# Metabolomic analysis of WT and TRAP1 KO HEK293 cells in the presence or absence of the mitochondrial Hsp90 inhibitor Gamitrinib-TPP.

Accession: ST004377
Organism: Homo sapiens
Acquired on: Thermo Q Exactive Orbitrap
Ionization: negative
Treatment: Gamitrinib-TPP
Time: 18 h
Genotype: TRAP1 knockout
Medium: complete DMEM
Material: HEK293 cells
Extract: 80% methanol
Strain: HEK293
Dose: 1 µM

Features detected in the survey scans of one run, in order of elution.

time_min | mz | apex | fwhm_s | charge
1.91 | 155.010 | 2.9e4 | 8 | -
1.91 | 149.061 | 2.4e4 | 17 | -
1.95 | 747.528 | 3.5e4 | 10 | -
1.95 | 336.964 | 2.5e4 | 94 | -
1.97 | 232.925 | 3.1e5 | 5 | -
1.97 | 310.902 | 1.2e5 | 5 | -
1.97 | 160.936 | 9.7e4 | 30 | -
1.97 | 233.924 | 4.5e4 | 4 | -
1.97 | 117.929 | 2.5e4 | 17 | -
1.97 | 233.979 | 2.5e4 | 7 | -
1.99 | 309.174 | 2.4e4 | 16 | -
2.01 | 400.307 | 3.6e4 | 11 | -
2.01 | 313.079 | 2.8e4 | 16 | -
2.04 | 393.278 | 3.3e5 | 11 | 1
2.04 | 367.213 | 4.6e4 | 11 | -
2.04 | 250.145 | 4.6e4 | 16 | -
2.04 | 491.359 | 2.4e4 | 9 | -
2.06 | 403.307 | 1.7e5 | 11 | 1
2.06 | 365.247 | 1.3e5 | 11 | 1
2.06 | 790.575 | 7.4e4 | 16 | -
2.06 | 449.174 | 6.6e4 | 13 | -
2.06 | 375.275 | 6.1e4 | 11 | -
2.06 | 655.558 | 4.2e4 | 18 | 1
2.06 | 866.611 | 3.5e4 | 11 | -
2.06 | 155.010 | 2.7e4 | 5 | -
2.06 | 459.203 | 2.4e4 | 9 | -
2.06 | 445.354 | 2.4e4 | 8 | -
2.08 | 844.626 | 5.8e4 | 13 | 1
2.08 | 544.267 | 5.0e4 | 13 | -
2.08 | 840.594 | 4.2e4 | 16 | -
2.08 | 311.296 | 2.4e4 | 15 | -
2.10 | 239.060 | 1.2e5 | 16 | -
2.10 | 818.606 | 1.0e5 | 14 | 1
2.10 | 816.591 | 7.3e4 | 13 | 1
2.10 | 445.200 | 4.7e4 | 11 | -
2.10 | 842.609 | 3.6e4 | 13 | -
2.10 | 127.999 | 2.8e4 | 22 | -
2.10 | 166.026 | 2.7e4 | 183 | -
2.10 | 421.156 | 2.6e4 | 6 | -
2.10 | 788.559 | 2.4e4 | 9 | -
2.12 | 235.134 | 1.7e5 | 11 | 1
2.12 | 279.233 | 6.8e4 | 17 | -
2.12 | 283.111 | 4.0e4 | 10 | -
2.12 | 160.027 | 2.9e4 | 20 | -
2.14 | 281.249 | 2.2e5 | 16 | 1
2.14 | 885.570 | 5.3e4 | 11 | 1
2.14 | 285.271 | 5.1e4 | 15 | -
2.14 | 791.578 | 3.4e4 | 16 | -
2.14 | 379.252 | 2.9e4 | 6 | -
2.14 | 303.233 | 2.8e4 | 13 | -
2.14 | 337.236 | 2.4e4 | 10 | -
2.16 | 297.244 | 6.7e4 | 17 | -
2.16 | 353.049 | 4.5e4 | 11 | -
2.16 | 211.134 | 2.9e4 | 17 | -
2.16 | 351.221 | 2.6e4 | 15 | -
2.18 | 115.007 | 2.7e4 | 131 | -
2.18 | 251.129 | 2.5e4 | 8 | -
2.20 | 253.218 | 1.2e5 | 14 | 1
2.20 | 248.974 | 4.5e4 | 30 | -
2.20 | 249.186 | 3.3e4 | 11 | -
2.20 | 128.040 | 2.7e4 | 75 | -
2.20 | 133.041 | 2.4e4 | 70 | -
2.22 | 239.129 | 5.5e4 | 12 | -
2.22 | 761.595 | 2.8e4 | 12 | -
2.25 | 227.202 | 2.3e5 | 15 | 1
2.25 | 91.030 | 9.1e4 | 10 | -
2.25 | 277.181 | 8.9e4 | 13 | -
2.25 | 225.186 | 4.5e4 | 12 | -
2.25 | 155.010 | 3.5e4 | 11 | -
2.25 | 299.259 | 2.8e4 | 13 | -
2.27 | 269.212 | 1.0e5 | 13 | -
2.27 | 165.041 | 7.5e4 | 21 | -
2.27 | 223.171 | 3.2e4 | 10 | -
2.29 | 233.046 | 3.7e5 | 10 | 1
2.29 | 213.186 | 7.4e4 | 13 | -
2.29 | 225.062 | 4.4e4 | 12 | -
2.29 | 173.025 | 3.0e4 | 8 | -
2.29 | 127.999 | 2.9e4 | 16 | -
2.31 | 293.176 | 9.4e4 | 12 | -
2.31 | 277.166 | 6.3e4 | 10 | -
2.33 | 828.415 | 3.6e4 | 16 | -
2.35 | 271.228 | 6.6e4 | 14 | -
2.35 | 229.145 | 5.0e4 | 13 | -
2.38 | 193.091 | 5.2e4 | 9 | -
2.38 | 195.139 | 3.9e4 | 11 | -
2.40 | 185.155 | 1.7e5 | 12 | 1
2.42 | 141.013 | 4.8e4 | 44 | -
2.42 | 244.138 | 4.5e4 | 9 | -
2.42 | 199.077 | 3.3e4 | 13 | -
2.44 | 367.065 | 9.0e4 | 12 | 1
2.44 | 108.020 | 5.4e4 | 44 | -
2.44 | 107.036 | 2.4e4 | 47 | -
2.46 | 149.061 | 2.7e4 | 58 | -
2.49 | 255.010 | 6.2e4 | 11 | -
2.49 | 162.982 | 2.6e4 | 12 | -
2.55 | 169.124 | 3.4e4 | 16 | -
2.55 | 249.032 | 3.3e4 | 8 | -
2.55 | 127.999 | 3.1e4 | 17 | -
2.60 | 155.010 | 2.7e4 | 13 | -
2.64 | 144.046 | 3.0e4 | 12 | -
2.69 | 270.117 | 6.2e4 | 12 | 1
2.69 | 155.108 | 5.4e4 | 15 | -
2.75 | 150.002 | 3.8e5 | 12 | 1
2.75 | 277.018 | 2.4e4 | 11 | -
2.78 | 187.007 | 2.9e5 | 9 | 1
2.78 | 201.113 | 5.7e4 | 12 | -
2.78 | 357.156 | 2.9e4 | 11 | -
2.78 | 297.135 | 2.5e4 | 12 | -
2.80 | 329.191 | 3.3e4 | 12 | -
2.80 | 155.010 | 2.8e4 | 16 | -
2.82 | 141.013 | 4.8e4 | 29 | -
2.82 | 202.091 | 3.3e4 | 9 | -
2.82 | 128.032 | 2.8e4 | 61 | -
2.82 | 144.020 | 2.7e4 | 23 | -
2.87 | 498.290 | 4.2e4 | 17 | -
2.87 | 174.056 | 2.4e4 | 7 | -
2.89 | 164.984 | 2.6e4 | 118 | -
2.93 | 239.033 | 1.2e5 | 11 | -
2.93 | 221.118 | 7.3e4 | 11 | -
2.95 | 214.988 | 2.9e4 | 7 | -
2.98 | 351.034 | 5.1e4 | 9 | -
3.07 | 91.030 | 8.7e4 | 25 | -
3.07 | 118.041 | 5.7e4 | 164 | -
3.07 | 147.031 | 3.9e4 | 16 | -
3.07 | 148.052 | 3.2e4 | 218 | -
3.07 | 277.156 | 2.9e4 | 9 | -
3.07 | 155.010 | 2.9e4 | 24 | -
3.07 | 130.041 | 2.8e4 | 36 | -
3.07 | 247.119 | 2.5e4 | 8 | -
3.09 | 235.120 | 4.5e4 | 9 | -
3.09 | 201.150 | 4.3e4 | 5 | -
3.09 | 301.108 | 3.2e4 | 7 | -
3.09 | 265.131 | 2.4e4 | 7 | -
3.11 | 242.176 | 2.1e5 | 7 | -
3.11 | 241.073 | 2.1e5 | 9 | 1
3.11 | 188.039 | 9.0e4 | 5 | 1
3.11 | 185.028 | 5.8e4 | 7 | -
3.13 | 267.073 | 5.5e4 | 5 | -
3.13 | 183.066 | 4.7e4 | 9 | -
3.13 | 173.118 | 4.1e4 | 11 | -
3.13 | 127.999 | 3.1e4 | 27 | -
3.16 | 172.991 | 2.0e5 | 17 | -
3.16 | 101.981 | 6.9e4 | 28 | -
3.16 | 448.307 | 4.1e4 | 8 | -
3.16 | 213.964 | 3.7e4 | 11 | -
3.18 | 197.963 | 3.9e5 | 14 | -
3.18 | 194.989 | 3.7e5 | 18 | -
3.18 | 248.961 | 2.3e5 | 12 | -
3.18 | 211.059 | 1.5e5 | 34 | -
3.18 | 174.986 | 1.5e5 | 18 | -
3.18 | 252.981 | 5.9e4 | 20 | -
3.18 | 233.041 | 5.3e4 | 29 | -
3.18 | 103.977 | 4.5e4 | 13 | -
3.18 | 219.010 | 3.9e4 | 18 | -
3.18 | 228.161 | 3.0e4 | 5 | -
3.18 | 115.007 | 2.5e4 | 56 | -
3.20 | 226.979 | 2.2e5 | 12 | -
3.20 | 170.944 | 9.1e4 | 14 | -
3.20 | 152.978 | 6.7e4 | 13 | -
3.20 | 182.046 | 5.7e4 | 22 | -
3.20 | 180.973 | 3.3e4 | 18 | -
3.22 | 141.997 | 7.4e4 | 14 | -
3.22 | 112.993 | 3.2e4 | 16 | -
3.22 | 280.958 | 2.9e4 | 299 | -
3.22 | 172.941 | 2.8e4 | 16 | -
3.24 | 112.982 | 2.3e5 | 13 | -
3.26 | 163.040 | 5.9e4 | 41 | -
3.29 | 112.953 | 6.3e4 | 18 | -
3.33 | 149.061 | 5.7e4 | 43 | -
3.33 | 286.917 | 2.7e4 | 147 | -
3.35 | 129.019 | 1.1e5 | 12 | -
3.35 | 141.023 | 4.9e4 | 16 | -
3.35 | 128.040 | 2.6e4 | 47 | -
3.37 | 165.979 | 3.1e4 | 16 | -
3.37 | 165.056 | 2.5e4 | 39 | -
3.40 | 129.051 | 4.6e4 | 20 | -
3.42 | 113.018 | 3.2e4 | 11 | -
3.44 | 129.019 | 1.2e5 | 7 | -
3.48 | 155.010 | 3.3e4 | 68 | -
3.48 | 127.999 | 2.7e4 | 20 | -
3.51 | 91.030 | 7.8e4 | 13 | -
3.51 | 187.014 | 4.2e4 | 40 | -
3.51 | 150.042 | 2.5e4 | 96 | -
3.53 | 129.051 | 4.1e4 | 37 | -
3.57 | 141.022 | 4.3e4 | 68 | -
3.64 | 198.976 | 2.6e4 | 156 | -
3.66 | 136.015 | 1.5e5 | 279 | -
3.66 | 150.031 | 5.9e4 | 282 | -
3.66 | 122.036 | 3.7e4 | 24 | -
3.66 | 130.041 | 2.6e4 | 16 | -
3.73 | 317.099 | 3.8e4 | 25 | -
3.73 | 128.032 | 2.8e4 | 76 | -
3.82 | 156.912 | 2.9e4 | 20 | -
3.84 | 293.055 | 2.5e4 | 28 | -
3.86 | 164.984 | 2.5e4 | 170 | -
3.89 | 159.066 | 1.2e5 | 24 | -
3.89 | 91.030 | 7.7e4 | 20 | -
3.89 | 141.023 | 4.4e4 | 64 | -
3.89 | 144.020 | 2.7e4 | 108 | -
3.89 | 164.047 | 2.5e4 | 292 | -
